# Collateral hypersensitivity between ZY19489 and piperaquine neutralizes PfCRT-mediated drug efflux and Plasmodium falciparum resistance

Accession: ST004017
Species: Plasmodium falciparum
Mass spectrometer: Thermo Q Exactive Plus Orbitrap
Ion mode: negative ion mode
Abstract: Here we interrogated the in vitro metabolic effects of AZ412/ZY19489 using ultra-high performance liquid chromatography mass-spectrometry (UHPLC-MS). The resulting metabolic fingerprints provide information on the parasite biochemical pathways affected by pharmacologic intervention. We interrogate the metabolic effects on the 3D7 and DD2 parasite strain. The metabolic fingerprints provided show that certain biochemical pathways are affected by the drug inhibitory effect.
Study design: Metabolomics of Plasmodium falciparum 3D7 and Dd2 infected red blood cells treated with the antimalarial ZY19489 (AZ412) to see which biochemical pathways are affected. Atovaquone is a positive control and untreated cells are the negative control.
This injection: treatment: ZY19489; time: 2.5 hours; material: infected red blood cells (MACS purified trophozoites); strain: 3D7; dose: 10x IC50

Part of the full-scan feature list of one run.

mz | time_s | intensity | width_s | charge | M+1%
366.141 | 1073 | 1.3e5 | 8 | - | -
522.356 | 1073 | 1.2e5 | 5 | 1 | 30
566.313 | 1073 | 1.0e5 | 5 | - | -
466.330 | 1073 | 9.7e4 | 5 | - | -
467.314 | 1073 | 9.1e4 | 5 | 1 | 24
452.315 | 1073 | 8.0e4 | 5 | - | -
636.498 | 1073 | 6.8e4 | 6 | 1 | 39
468.345 | 1073 | 6.3e4 | 5 | - | -
527.408 | 1073 | 1.7e5 | 4 | 1 | 31
441.299 | 1073 | 5.7e4 | 13 | 1 | 37
471.309 | 1074 | 2.6e5 | 7 | 1 | 30
471.345 | 1074 | 1.2e5 | 6 | 1 | 31
401.178 | 1074 | 9.7e4 | 8 | - | -
327.194 | 1074 | 6.2e4 | 21 | - | -
253.156 | 1074 | 5.3e5 | 3 | 1 | 15
457.330 | 1075 | 1.4e5 | 8 | 1 | 27
437.304 | 1076 | 1.3e5 | 5 | 1 | 22
442.207 | 1076 | 5.7e4 | 6 | - | -
406.281 | 1076 | 2.5e5 | 7 | 1 | 18
423.288 | 1076 | 1.7e5 | 7 | 1 | 24
405.284 | 1076 | 1.3e5 | 7 | 1 | 16
296.260 | 1076 | 1.2e5 | 7 | 1 | 18
386.312 | 1077 | 8.7e4 | 11 | - | -
275.075 | 1077 | 7.3e4 | 6 | - | -
507.346 | 1077 | 2.7e5 | 7 | 1 | 30
321.155 | 1078 | 1.2e5 | 6 | 1 | 13
273.191 | 1078 | 7.8e4 | 11 | - | -
361.264 | 1078 | 6.3e4 | 10 | - | -
320.158 | 1078 | 6.0e4 | 6 | - | -
385.309 | 1079 | 3.8e5 | 11 | - | -
398.033 | 1079 | 1.0e5 | 5 | - | -
383.293 | 1079 | 7.1e4 | 10 | 1 | 21
499.305 | 1079 | 5.5e5 | 6 | 1 | 27
316.170 | 1079 | 1.7e5 | 8 | 1 | 18
306.193 | 1079 | 1.5e5 | 19 | 1 | 15
335.218 | 1079 | 9.6e4 | 8 | - | -
284.151 | 1079 | 7.9e4 | 22 | 1 | 15
298.167 | 1080 | 1.6e5 | 16 | 1 | 15
335.147 | 1080 | 7.7e4 | 6 | - | -
264.162 | 1081 | 2.8e5 | 8 | 1 | 16
299.272 | 1081 | 2.7e5 | 9 | 1 | 17
324.183 | 1081 | 2.0e5 | 7 | 1 | 18
345.277 | 1081 | 1.2e5 | 10 | - | -
318.156 | 1081 | 1.1e5 | 8 | 1 | 16
252.089 | 1081 | 6.4e4 | 5 | - | -
283.176 | 1082 | 5.9e4 | 21 | - | -
277.170 | 1083 | 7.2e4 | 8 | - | -
310.240 | 1083 | 6.2e4 | 8 | 1 | 23
509.362 | 1083 | 6.9e4 | 7 | 1 | 30
262.039 | 1084 | 4.7e5 | 21 | - | -
342.230 | 1084 | 4.4e5 | 9 | 1 | 20
318.185 | 1084 | 1.4e5 | 6 | 1 | 21
293.141 | 1084 | 1.0e5 | 8 | 1 | 19
282.245 | 1086 | 1.4e5 | 7 | 1 | 19
351.267 | 1087 | 5.2e5 | 6 | 1 | 22
375.280 | 1087 | 7.4e4 | 8 | - | -
291.173 | 1087 | 6.5e4 | 6 | - | -
278.162 | 1087 | 6.1e4 | 8 | - | -
260.151 | 1088 | 1.3e5 | 10 | - | -
319.217 | 1088 | 1.2e5 | 10 | 1 | 18
382.259 | 1088 | 7.9e4 | 5 | - | -
404.288 | 1088 | 6.0e4 | 6 | - | -
405.284 | 1088 | 4.8e5 | 5 | 1 | 15
257.140 | 1088 | 5.8e4 | 6 | - | -
328.287 | 1089 | 8.3e4 | 7 | 1 | 20
362.273 | 1089 | 6.6e4 | 5 | - | -
270.209 | 1090 | 1.6e5 | 12 | - | -
329.246 | 1090 | 1.2e5 | 13 | - | -
601.187 | 1090 | 6.3e4 | 8 | 2 | 57
316.177 | 1090 | 3.8e5 | 6 | 1 | 17
319.139 | 1090 | 1.2e5 | 5 | - | -
370.225 | 1090 | 8.6e4 | 8 | - | -
334.180 | 1090 | 7.6e4 | 21 | - | -
318.142 | 1090 | 6.7e4 | 5 | - | -
271.156 | 1090 | 6.6e4 | 8 | - | -
333.197 | 1090 | 5.9e4 | 13 | - | -
301.214 | 1091 | 2.4e5 | 8 | 1 | 17
404.228 | 1091 | 2.3e5 | 6 | 1 | 16
254.177 | 1091 | 1.5e5 | 11 | 1 | 14
321.154 | 1091 | 1.3e5 | 6 | - | -
403.232 | 1091 | 1.1e5 | 6 | - | -
353.050 | 1091 | 1.1e5 | 5 | 1 | 25
517.424 | 1091 | 1.1e5 | 6 | 1 | 31
252.198 | 1091 | 6.7e4 | 7 | - | -
320.158 | 1091 | 6.2e4 | 5 | - | -
511.413 | 1091 | 1.6e5 | 6 | 1 | 35
568.508 | 1091 | 1.1e5 | 5 | 1 | 34
541.424 | 1091 | 1.0e5 | 4 | 1 | 23
330.266 | 1091 | 7.9e4 | 8 | - | -
304.177 | 1091 | 7.9e4 | 9 | - | -
527.408 | 1091 | 7.8e4 | 7 | 1 | 31
459.293 | 1091 | 6.5e4 | 6 | - | -
403.305 | 1091 | 6.0e4 | 7 | - | -
526.460 | 1091 | 5.6e4 | 6 | - | -
348.165 | 1092 | 5.6e5 | 8 | 1 | 13
317.209 | 1092 | 2.9e5 | 7 | 1 | 17
443.387 | 1092 | 2.2e5 | 7 | 1 | 24
591.510 | 1092 | 1.6e5 | 5 | 1 | 35
339.182 | 1092 | 1.5e5 | 6 | 1 | 21
388.293 | 1092 | 1.4e5 | 6 | - | -
404.301 | 1092 | 1.3e5 | 7 | 1 | 19
543.439 | 1092 | 1.0e5 | 5 | - | -
344.282 | 1092 | 9.8e4 | 6 | - | -
482.207 | 1092 | 9.6e4 | 7 | - | -
320.237 | 1092 | 9.5e4 | 6 | - | -
542.455 | 1092 | 9.5e4 | 6 | 1 | 38
541.351 | 1092 | 9.1e4 | 5 | - | -
460.289 | 1092 | 7.1e4 | 7 | - | -
399.204 | 1092 | 7.0e4 | 5 | - | -
255.125 | 1092 | 6.6e4 | 6 | - | -
347.169 | 1092 | 2.7e5 | 8 | 1 | 13
352.248 | 1092 | 8.6e4 | 10 | - | -
541.387 | 1092 | 7.3e4 | 5 | - | -
399.288 | 1092 | 6.0e4 | 9 | - | -
366.264 | 1093 | 5.0e5 | 9 | 1 | 22
527.444 | 1093 | 2.5e5 | 5 | 1 | 32
278.154 | 1093 | 2.0e5 | 6 | 1 | 16
485.325 | 1093 | 1.7e5 | 5 | 1 | 24
514.460 | 1093 | 1.2e5 | 5 | - | -
653.561 | 1093 | 9.7e4 | 5 | 1 | 38
348.202 | 1094 | 5.4e5 | 6 | 1 | 14
289.213 | 1094 | 3.5e5 | 7 | 1 | 13
284.252 | 1094 | 3.1e5 | 7 | 1 | 19
347.205 | 1094 | 2.6e5 | 6 | 1 | 16
257.188 | 1094 | 1.5e5 | 10 | - | -
485.361 | 1094 | 1.2e5 | 5 | 1 | 30
529.424 | 1094 | 6.2e4 | 8 | - | -
335.212 | 1094 | 6.2e4 | 12 | - | -
282.173 | 1094 | 4.2e5 | 20 | - | -
359.257 | 1094 | 2.9e5 | 22 | 1 | 17
466.294 | 1094 | 2.1e5 | 5 | 1 | 27
318.193 | 1094 | 1.1e5 | 9 | - | -
338.271 | 1094 | 9.3e4 | 10 | - | -
345.241 | 1094 | 7.0e4 | 13 | - | -
268.193 | 1095 | 2.1e5 | 7 | 1 | 18
259.123 | 1095 | 2.0e5 | 4 | 1 | 13
471.346 | 1095 | 1.8e5 | 5 | 1 | 27
466.330 | 1095 | 1.6e5 | 5 | 1 | 25
497.434 | 1095 | 1.4e5 | 9 | 1 | 32
508.414 | 1095 | 1.1e5 | 6 | 1 | 30
341.318 | 1095 | 6.0e4 | 62 | - | -
264.138 | 1095 | 2.5e5 | 6 | 1 | 13
447.299 | 1095 | 1.5e5 | 5 | 1 | 24
398.178 | 1095 | 8.7e4 | 6 | - | -
279.209 | 1095 | 6.6e4 | 8 | - | -
274.167 | 1096 | 5.4e5 | 7 | 1 | 16
383.257 | 1096 | 7.7e4 | 7 | - | -
342.172 | 1096 | 5.6e4 | 8 | - | -
312.183 | 1097 | 5.0e5 | 7 | 1 | 18
259.123 | 1097 | 1.8e5 | 3 | 1 | 14
565.461 | 1097 | 1.8e5 | 6 | 1 | 34
399.174 | 1097 | 9.3e4 | 5 | - | -
272.188 | 1097 | 5.3e5 | 13 | - | -
316.170 | 1097 | 2.3e5 | 5 | 1 | 21
355.261 | 1097 | 1.4e5 | 9 | 1 | 22
297.183 | 1097 | 1.2e5 | 10 | - | -
334.186 | 1097 | 8.0e4 | 4 | - | -
314.271 | 1097 | 6.9e4 | 10 | - | -
327.202 | 1097 | 6.6e4 | 5 | - | -
453.444 | 1098 | 1.6e5 | 5 | 1 | 29
387.324 | 1098 | 6.5e4 | 6 | - | -
279.144 | 1098 | 6.3e4 | 4 | - | -
294.133 | 1099 | 8.6e4 | 26 | - | -
533.395 | 1099 | 7.8e4 | 11 | - | -
404.170 | 1100 | 2.2e5 | 9 | - | -
298.944 | 1100 | 2.1e5 | 4 | - | -
452.315 | 1100 | 5.8e4 | 9 | - | -
468.309 | 1100 | 3.6e5 | 4 | 1 | 26
439.320 | 1100 | 2.5e5 | 6 | 1 | 29
468.346 | 1100 | 7.1e4 | 20 | - | -
334.167 | 1100 | 7.0e4 | 11 | - | -
359.166 | 1101 | 3.9e5 | 8 | 1 | 11
403.173 | 1101 | 2.0e5 | 9 | 1 | 10
469.293 | 1101 | 2.0e5 | 7 | 1 | 27
386.256 | 1101 | 1.6e5 | 9 | 1 | 26
526.388 | 1101 | 1.3e5 | 9 | 1 | 29
400.272 | 1101 | 1.3e5 | 5 | 1 | 23
399.361 | 1101 | 9.1e4 | 8 | 1 | 25
436.320 | 1101 | 7.7e4 | 8 | - | -
527.408 | 1101 | 6.1e4 | 7 | - | -
480.346 | 1101 | 6.0e5 | 5 | 1 | 24
424.093 | 1101 | 4.8e5 | 9 | 1 | 14
525.356 | 1101 | 4.1e5 | 7 | 1 | 35
610.320 | 1101 | 4.1e5 | 6 | - | -
332.176 | 1101 | 2.3e5 | 5 | - | -
284.152 | 1101 | 2.3e5 | 7 | - | -
262.122 | 1101 | 2.2e5 | 8 | - | -
457.329 | 1101 | 1.9e5 | 6 | 1 | 28
473.325 | 1101 | 1.9e5 | 9 | 1 | 29
540.367 | 1101 | 1.8e5 | 6 | 1 | 39
567.308 | 1101 | 1.5e5 | 5 | 1 | 38
566.313 | 1101 | 1.2e5 | 5 | - | -
539.335 | 1101 | 1.0e5 | 8 | 1 | 33
497.325 | 1101 | 9.2e4 | 8 | - | -
256.229 | 1101 | 8.2e4 | 10 | - | -
358.170 | 1101 | 8.2e4 | 8 | - | -
264.119 | 1101 | 7.1e4 | 8 | - | -
441.299 | 1101 | 6.4e4 | 18 | - | -
326.071 | 1101 | 6.3e4 | 6 | - | -
436.221 | 1101 | 5.7e4 | 8 | - | -
